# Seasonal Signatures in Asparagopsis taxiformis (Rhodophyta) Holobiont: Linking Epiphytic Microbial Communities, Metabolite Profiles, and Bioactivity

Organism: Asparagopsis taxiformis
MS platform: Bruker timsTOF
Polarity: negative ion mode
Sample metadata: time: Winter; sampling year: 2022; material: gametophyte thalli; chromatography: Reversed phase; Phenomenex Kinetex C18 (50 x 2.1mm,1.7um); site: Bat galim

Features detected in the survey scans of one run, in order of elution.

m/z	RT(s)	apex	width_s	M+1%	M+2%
319.2268	459	1.6e3	7	-	-
136.8776	459	1.3e3	10	-	-
476.3413	461	2.9e3	10	-	-
700.9670	461	1.5e3	6	-	-
698.9694	461	1.4e3	6	-	-
622.9937	461	1.4e3	9	-	-
323.1867	462	2.3e3	4	-	-
138.8753	462	1.7e3	61	-	-
321.2106	463	2.8e3	4	-	-
290.7754	463	1.9e3	21	-	-
958.7260	463	1.6e3	6	-	-
166.8976	463	1.4e3	11	-	-
796.8623	464	2.9e3	12	-	-
351.7810	464	2.8e3	4	-	-
353.7792	464	2.4e3	4	-	-
251.2024	464	2.3e3	8	-	-
162.9603	464	1.7e3	38	-	-
246.8982	464	1.4e3	7	-	-
768.8716	465	2.6e3	6	-	-
794.8553	465	2.5e3	12	-	-
770.8681	465	1.9e3	4	-	-
842.8439	465	1.6e3	7	-	-
884.8524	466	1.9e3	16	-	-
244.9062	466	1.4e3	24	-	-
750.9064	467	1.4e3	6	-	-
263.1659	470	3.1e3	5	-	-
483.1149	471	3.0e3	6	-	-
208.9082	471	3.0e3	12	-	-
505.0835	471	2.4e3	6	-	-
461.1329	471	2.3e3	5	-	-
507.0803	471	2.3e3	6	-	-
593.0951	471	2.1e3	8	-	-
509.1126	471	2.1e3	6	-	-
575.0509	471	2.1e3	6	-	-
809.9504	471	1.7e3	10	-	-
875.8703	471	1.4e3	14	-	-
575.0845	472	2.0e3	5	-	-
529.1413	472	1.5e3	6	-	-
186.8610	472	1.4e3	7	-	-
453.1878	472	1.4e3	6	-	-
247.1709	473	2.3e3	5	-	-
162.9604	475	1.7e3	10	-	-
894.8481	475	1.5e3	14	-	-
400.8684	477	1.5e3	7	-	-
312.9149	481	1.3e3	21	-	-
134.9733	482	1.2e3	10	-	-
166.8976	482	1.2e3	10	-	-
858.8739	483	1.7e3	21	-	-
240.7925	484	3.1e3	47	-	-
924.8064	484	2.1e3	7	-	-
862.8076	484	1.9e3	5	-	-
940.7518	484	1.5e3	5	-	-
776.9216	486	3.5e3	8	-	-
352.9689	486	3.4e3	5	-	-
820.8706	486	2.2e3	9	-	-
822.8692	487	2.2e3	10	-	-
868.8560	487	2.1e3	13	-	-
277.2179	487	1.5e3	6	-	-
716.9449	491	1.3e3	4	-	-
277.2909	492	2.3e3	4	-	-
628.4939	492	2.2e3	5	-	-
830.8944	492	2.2e3	14	-	-
828.8929	492	2.0e3	15	-	-
489.1866	492	1.7e3	15	-	-
620.5015	493	2.2e3	5	-	-
453.2054	494	1.4e3	5	-	-
876.8836	495	1.8e3	12	-	-
786.9453	495	1.8e3	12	-	-
734.8928	496	2.3e3	12	-	-
860.8084	496	1.8e3	7	-	-
812.8215	496	1.4e3	9	-	-
242.8301	499	1.5e3	13	-	-
221.1548	499	1.4e3	10	-	-
826.8644	501	3.7e3	14	-	-
244.8282	501	2.7e3	48	-	-
443.1420	501	1.9e3	49	-	-
814.8210	501	1.7e3	10	-	-
345.2843	501	1.2e3	11	-	-
322.8938	503	3.7e3	12	-	-
499.1928	503	3.7e3	7	-	-
559.2142	503	3.2e3	8	-	-
608.6429	503	3.0e3	10	-	-
860.8411	503	2.6e3	13	-	-
768.8720	503	2.5e3	13	-	-
610.6416	503	1.9e3	10	-	-
824.8662	504	3.4e3	15	-	-
545.1992	504	2.3e3	6	-	-
166.8978	504	2.1e3	23	-	-
581.1179	504	1.6e3	6	-	-
579.1188	504	1.5e3	5	-	-
862.8396	505	2.9e3	13	-	-
750.9418	505	2.3e3	26	-	-
714.9650	505	2.3e3	23	-	-
325.2755	505	1.5e3	5	-	-
780.9170	505	1.4e3	16	-	-
744.9399	506	2.0e3	17	-	-
303.2330	507	3.0e3	10	-	-
482.7699	507	2.7e3	5	-	-
318.8978	509	3.3e3	10	-	-
935.8469	509	3.1e3	16	-	-
402.8206	509	2.8e3	8	-	-
400.8214	509	2.7e3	10	-	-
546.7279	509	2.5e3	6	-	-
742.9601	509	1.9e3	13	-	-
639.0244	509	1.8e3	18	-	-
778.9355	509	1.5e3	12	-	-
760.9697	509	1.4e3	10	-	-
844.8482	510	3.0e3	16	-	-
158.8451	510	2.5e3	12	-	-
162.8411	510	2.2e3	22	-	-
372.6731	510	2.0e3	57	-	-
810.9260	510	1.7e3	16	-	-
327.1802	510	1.4e3	20	-	-
239.2018	515	2.4e3	11	-	-
469.2389	516	1.8e3	60	-	-
329.2129	517	2.9e3	5	-	-
433.3325	517	2.7e3	5	-	-
842.8407	518	3.3e3	8	-	-
374.6710	518	1.2e3	9	-	-
341.3063	519	3.2e3	5	-	-
803.8988	519	1.1e3	6	-	-
566.9903	520	3.4e3	5	-	-
138.8753	520	1.5e3	48	-	-
827.9165	520	1.3e3	5	-	-
154.9475	520	1.2e3	13	-	-
912.8144	520	1.2e3	13	-	-
892.8329	522	3.6e3	19	-	-
497.0767	522	2.7e3	11	-	-
824.9411	522	1.8e3	6	-	-
343.2676	522	1.6e3	24	-	-
876.8367	522	1.2e3	6	-	-
734.9100	523	3.2e3	6	-	-
471.3323	523	2.8e3	7	-	-
359.2625	524	2.0e3	7	-	-
334.3118	527	3.5e3	5	-	-
641.0399	527	3.4e3	9	-	-
605.0641	527	2.5e3	7	-	-
489.2682	527	1.7e3	66	-	-
783.5275	527	1.6e3	13	-	-
902.8178	528	3.5e3	9	-	-
319.2283	528	2.4e3	10	-	-
365.2193	528	1.5e3	23	-	-
172.9581	528	1.4e3	19	-	-
994.7519	529	1.3e3	6	-	-
467.2318	531	3.7e3	78	-	-
414.3225	531	2.2e3	8	-	-
368.3172	531	1.9e3	8	-	-
824.8538	531	1.5e3	15	-	-
233.1912	532	3.7e3	6	-	-
860.8244	532	1.6e3	23	-	-
884.5446	532	1.4e3	9	-	-
114.9342	534	2.1e3	92	-	-
822.8489	534	1.6e3	19	-	-
285.2625	534	1.5e3	24	-	-
788.9642	537	3.0e3	12	-	-
758.9101	537	2.2e3	16	-	-
874.8674	537	2.1e3	11	-	-
369.2814	537	1.5e3	24	-	-
117.9287	539	3.3e3	127	-	-
254.2492	539	3.0e3	17	-	-
411.1698	539	2.0e3	15	-	-
794.8840	539	1.7e3	14	-	-
802.9097	539	1.4e3	12	-	-
367.1619	539	1.4e3	12	-	-
683.3913	540	1.8e3	10	-	-
488.2570	542	1.7e3	12	-	-
282.2802	542	1.6e3	19	-	-
425.1851	542	1.2e3	14	-	-
447.2380	545	1.7e3	50	-	-
172.9582	545	1.5e3	57	-	-
876.8377	547	3.5e3	22	-	-
886.8669	547	2.4e3	21	-	-
489.1902	547	2.3e3	58	-	-
264.1606	547	2.2e3	6	-	-
878.8359	547	1.5e3	10	-	-
154.9475	547	1.5e3	59	-	-
284.7420	547	1.2e3	17	-	-
489.3008	547	1.2e3	6	-	-
157.1235	548	2.2e3	15	-	-
468.2342	548	1.5e3	28	-	-
840.8613	550	3.5e3	21	-	-
465.2243	550	1.7e3	40	-	-
339.2075	552	3.5e3	9	-	-
363.2519	552	3.2e3	9	-	-
689.5218	552	3.0e3	9	-	-
487.1921	552	2.1e3	51	-	-
755.6403	552	1.5e3	9	-	-
860.8429	552	1.1e3	7	-	-
732.9305	554	2.6e3	20	-	-
282.2081	554	1.7e3	7	-	-
469.2299	554	1.5e3	7	-	-
770.9054	554	1.4e3	18	-	-
768.9311	555	3.4e3	10	-	-
793.9546	555	2.6e3	10	-	-
810.8855	555	2.5e3	10	-	-
242.1766	555	2.4e3	7	-	-
790.9802	555	2.2e3	8	-	-
476.2758	555	2.2e3	27	-	-
496.2824	555	2.1e3	26	-	-
812.8830	555	1.9e3	12	-	-
